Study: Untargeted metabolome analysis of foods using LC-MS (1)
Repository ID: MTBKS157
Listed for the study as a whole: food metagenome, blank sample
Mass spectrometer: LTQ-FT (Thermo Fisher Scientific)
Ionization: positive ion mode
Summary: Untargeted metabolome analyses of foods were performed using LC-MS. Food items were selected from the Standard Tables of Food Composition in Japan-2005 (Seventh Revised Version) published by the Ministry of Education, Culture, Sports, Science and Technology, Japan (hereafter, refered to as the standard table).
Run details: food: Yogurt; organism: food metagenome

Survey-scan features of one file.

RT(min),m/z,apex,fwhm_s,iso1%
36.33,743.187,2.2e5,29,-
36.33,742.983,2.1e5,19,-
36.33,915.461,2.1e5,29,-
36.33,753.771,1.3e5,24,-
36.33,742.784,1.2e5,15,-
36.33,935.846,7.3e4,24,-
36.33,677.019,6.5e4,94,-
36.33,1090.523,6.2e4,52,99
36.33,942.703,5.1e4,38,-
36.33,750.375,3.3e4,33,-
36.33,960.494,3.0e4,29,-
36.41,705.348,2.6e5,15,44
36.41,906.445,2.5e5,19,-
36.41,1092.284,2.1e5,43,191
36.41,753.968,2.0e5,28,-
36.41,906.647,1.7e5,24,-
36.41,941.965,1.6e5,24,75
36.41,753.570,1.3e5,15,-
36.41,906.849,1.1e5,33,-
36.41,569.294,1.1e5,24,-
36.41,1029.998,1.0e5,32,-
36.41,941.716,9.9e4,19,-
36.41,935.640,6.2e4,24,-
36.41,613.686,3.6e4,48,-
36.41,976.245,3.0e4,28,-
36.50,906.244,1.5e5,24,-
36.50,1029.752,1.2e5,27,-
36.50,481.134,4.4e4,63,-
36.50,563.837,3.7e4,38,-
36.57,428.725,2.3e5,19,-
36.57,1220.600,3.4e4,42,-
36.65,823.691,2.5e5,18,52
36.65,860.701,2.2e5,18,-
36.65,681.355,1.1e5,22,114
36.72,526.222,1.5e5,18,-
36.72,860.449,1.2e5,36,168
36.72,789.165,5.9e4,22,-
36.72,968.456,5.8e4,22,-
36.72,497.245,5.1e4,22,-
36.72,755.376,3.6e4,32,-
36.80,937.972,2.7e5,27,-
36.80,937.729,2.6e5,32,74
36.80,725.039,2.4e5,18,127
36.80,947.844,2.0e5,18,-
36.80,657.613,1.3e5,13,-
36.80,614.736,6.5e4,36,-
36.80,519.210,5.6e4,69,-
36.80,950.500,4.1e4,36,-
36.80,563.828,4.0e4,129,-
36.80,1164.560,2.6e4,36,-
36.87,885.050,3.2e5,18,-
36.87,737.041,2.4e5,13,-
36.87,521.272,2.3e5,17,52
36.87,466.896,2.1e5,17,-
36.87,937.473,1.4e5,27,84
36.87,1264.295,1.2e5,31,116
36.87,978.492,1.2e5,22,-
36.87,859.443,1.1e5,17,-
36.87,878.448,9.5e4,17,-
36.87,396.234,8.6e4,13,-
36.87,666.995,4.2e4,73,-
36.94,749.404,2.5e5,18,-
36.94,629.292,2.1e5,22,-
36.94,885.250,1.9e5,18,-
36.94,933.253,1.9e5,23,-
36.94,663.358,1.4e5,18,-
36.94,1336.736,1.2e5,18,-
36.94,448.763,1.1e5,18,-
36.94,777.544,9.5e4,27,-
36.94,613.318,8.0e4,18,-
36.94,777.710,5.1e4,31,-
37.01,933.055,2.2e5,32,-
37.01,962.457,1.6e5,14,-
37.01,932.251,1.5e5,36,-
37.01,1022.773,1.0e5,27,102
37.01,943.235,8.6e4,18,-
37.01,943.432,8.3e4,23,-
37.01,963.473,7.7e4,22,-
37.01,943.842,6.9e4,32,-
37.01,896.965,4.5e4,31,125
37.01,1020.766,3.7e4,32,-
37.01,1061.276,3.5e4,27,-
37.09,438.598,3.2e5,14,75
37.09,880.942,8.8e4,22,-
37.09,1141.599,7.6e4,27,191
37.09,880.691,7.6e4,23,62
37.09,612.304,4.4e4,22,-
37.09,1063.540,4.0e4,46,-
37.09,941.255,2.6e4,46,-
37.09,1021.266,2.2e4,36,-
37.18,592.812,2.2e5,18,57
37.18,594.050,1.2e5,14,93
37.18,572.277,9.8e4,18,-
37.18,1063.281,5.1e4,37,-
37.18,880.447,4.7e4,32,84
37.18,1184.622,4.5e4,18,-
37.18,941.049,2.6e4,22,-
37.25,429.226,2.6e5,18,29
37.25,724.360,1.7e5,18,-
37.25,843.932,1.3e5,22,52
